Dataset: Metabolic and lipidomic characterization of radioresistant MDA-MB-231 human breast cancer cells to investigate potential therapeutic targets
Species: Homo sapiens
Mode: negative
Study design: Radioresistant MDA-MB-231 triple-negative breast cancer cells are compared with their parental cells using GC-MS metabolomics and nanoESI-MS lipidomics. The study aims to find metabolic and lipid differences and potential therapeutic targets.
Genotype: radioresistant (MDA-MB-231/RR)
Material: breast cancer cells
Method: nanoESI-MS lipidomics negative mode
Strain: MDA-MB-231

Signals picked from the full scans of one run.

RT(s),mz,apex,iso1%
96,785.9,1.4e4,-
96,565.2,1.4e4,-
96,586.9,1.1e4,-
96,787.3,1.0e4,-
96,759.9,8.4e3,-
96,718.7,7.7e3,-
96,596.2,7.8e3,-
96,561.0,7.4e3,-
96,610.2,7.8e3,-
96,536.1,7.5e3,-
97,582.7,8.0e3,-
97,578.0,7.3e3,56
97,608.4,7.7e3,-
97,536.9,1.2e4,-
97,566.1,9.4e3,-
97,807.7,8.8e3,-
97,808.7,7.4e3,-
97,594.1,1.2e4,-
97,586.6,9.6e3,-
97,747.7,8.2e3,-
97,608.9,8.2e3,-
97,718.5,8.2e3,-
97,584.2,1.2e4,-
97,885.6,9.8e3,-
97,563.2,1.4e4,-
97,760.3,9.8e3,-
97,535.1,9.2e3,-
98,585.1,1.6e4,-
98,609.3,7.3e3,-
98,747.6,7.6e3,-
98,787.3,1.0e4,-
98,610.9,8.1e3,-
98,566.4,7.5e3,-
99,561.2,7.8e3,-
99,786.5,1.2e4,-
99,760.4,9.3e3,-
99,564.0,1.3e4,-
99,807.9,7.7e3,-
99,818.4,7.5e3,-
99,563.4,1.5e4,-
99,616.0,8.3e3,-
99,593.8,7.5e3,-
100,534.9,9.3e3,-
100,563.0,1.7e4,-
100,537.0,1.3e4,32
100,561.7,8.6e3,-
100,562.6,1.4e4,-
100,564.6,1.2e4,-
100,786.4,1.4e4,-
100,785.3,9.8e3,-
100,818.5,7.5e3,-
100,558.9,7.3e3,-
100,885.6,1.1e4,-
101,760.0,8.6e3,-
101,584.9,1.5e4,-
101,536.6,9.3e3,-
101,587.1,9.3e3,-
101,563.9,1.0e4,-
101,606.9,7.2e3,-
101,561.4,7.3e3,-
101,562.2,1.2e4,-
102,885.6,9.2e3,64
102,807.6,9.1e3,71
102,587.8,7.5e3,-
102,586.9,9.9e3,-
102,578.1,8.1e3,-
102,808.0,7.9e3,59
102,582.8,7.5e3,-
102,594.3,9.6e3,-
102,609.1,7.2e3,-
102,585.0,1.6e4,-
102,586.4,7.5e3,-
103,786.2,1.7e4,-
103,807.2,8.3e3,-
103,566.4,8.1e3,-
103,788.9,7.9e3,-
103,537.0,1.2e4,-
103,786.9,1.0e4,-
103,616.0,8.6e3,56
103,564.2,1.3e4,-
103,563.7,1.0e4,-
103,594.8,8.0e3,-
103,747.6,8.0e3,-
103,596.2,9.0e3,-
103,566.1,9.5e3,-
104,785.5,1.0e4,-
104,611.1,7.8e3,-
104,759.7,7.6e3,-
104,586.8,1.1e4,-
104,594.3,1.1e4,-
104,565.3,1.3e4,-
104,718.5,8.3e3,-
105,787.2,9.4e3,-
105,563.1,1.9e4,-
105,565.1,1.5e4,-
105,609.8,7.9e3,-
105,610.4,7.7e3,-
105,586.2,9.2e3,-
105,885.6,1.0e4,-
106,747.6,7.6e3,-
106,535.2,8.6e3,-
106,786.6,1.3e4,-
106,585.2,1.4e4,61
106,760.4,8.6e3,-
106,596.2,8.7e3,-
106,562.6,1.2e4,-
106,718.6,8.2e3,-
106,785.3,1.1e4,-
107,584.9,1.6e4,-
107,586.4,7.6e3,-
107,761.1,7.4e3,-
107,785.8,1.4e4,-
107,558.9,7.8e3,-
107,612.2,7.4e3,-
107,808.0,8.3e3,57
107,564.0,1.5e4,-
107,594.1,1.2e4,-
107,566.1,8.8e3,-
107,808.3,8.1e3,-
108,789.0,1.1e4,-
108,885.6,9.1e3,-
108,582.6,8.0e3,-
108,536.9,1.3e4,35
108,578.0,9.1e3,48
108,610.6,7.8e3,-
108,561.8,8.8e3,-
108,612.0,7.9e3,-
108,564.7,1.2e4,-
108,587.0,9.9e3,-
109,608.4,7.7e3,-
109,785.3,9.3e3,-
109,759.8,7.9e3,-
109,610.5,7.7e3,-
109,537.2,1.3e4,-
109,596.2,8.1e3,-
109,785.9,1.3e4,-
109,747.5,8.3e3,-
109,535.4,7.9e3,-
109,536.1,7.3e3,-
110,786.4,1.3e4,-
110,747.6,8.2e3,-
110,807.8,7.8e3,-
110,885.6,1.1e4,-
110,787.1,1.1e4,-
110,610.2,8.4e3,-
110,885.5,9.2e3,-
110,759.9,8.5e3,-
110,584.0,8.3e3,-
111,564.2,1.3e4,-
111,611.1,8.2e3,-
111,568.2,7.9e3,-
111,535.0,9.9e3,-
111,718.6,8.3e3,-
111,616.1,8.7e3,-
111,536.4,7.7e3,-
111,585.0,1.7e4,-
111,584.5,1.4e4,-
111,563.0,1.7e4,-
111,760.1,9.7e3,-
111,587.1,9.3e3,-
111,807.2,7.8e3,-
111,608.1,7.7e3,-
112,565.9,9.0e3,-
112,785.5,1.0e4,-
112,563.9,1.1e4,-
112,562.2,8.8e3,-
112,747.6,7.6e3,-
112,537.2,1.1e4,-
113,596.1,7.9e3,-
113,786.1,1.6e4,-
113,616.0,8.4e3,-
114,564.5,1.3e4,-
114,586.1,8.6e3,-
114,585.2,1.3e4,-
114,537.3,9.5e3,43
114,785.9,1.4e4,-
114,562.4,1.1e4,-
114,789.2,9.9e3,-
114,718.6,7.7e3,-
114,578.1,7.6e3,-
114,563.4,1.3e4,-
114,582.3,7.5e3,-
114,718.6,7.3e3,-
115,785.5,8.2e3,-
115,788.4,1.3e4,48
115,537.2,1.2e4,-
115,534.7,8.2e3,-
115,584.2,1.3e4,-
115,760.3,9.9e3,-
115,563.1,1.7e4,-
115,596.2,7.6e3,-
115,535.1,1.1e4,-
115,747.5,8.1e3,76
116,535.3,8.1e3,-
116,562.6,1.3e4,-
116,593.9,9.1e3,-
116,789.0,7.2e3,-
116,536.6,9.0e3,-
117,788.5,1.2e4,-
117,566.2,9.2e3,-
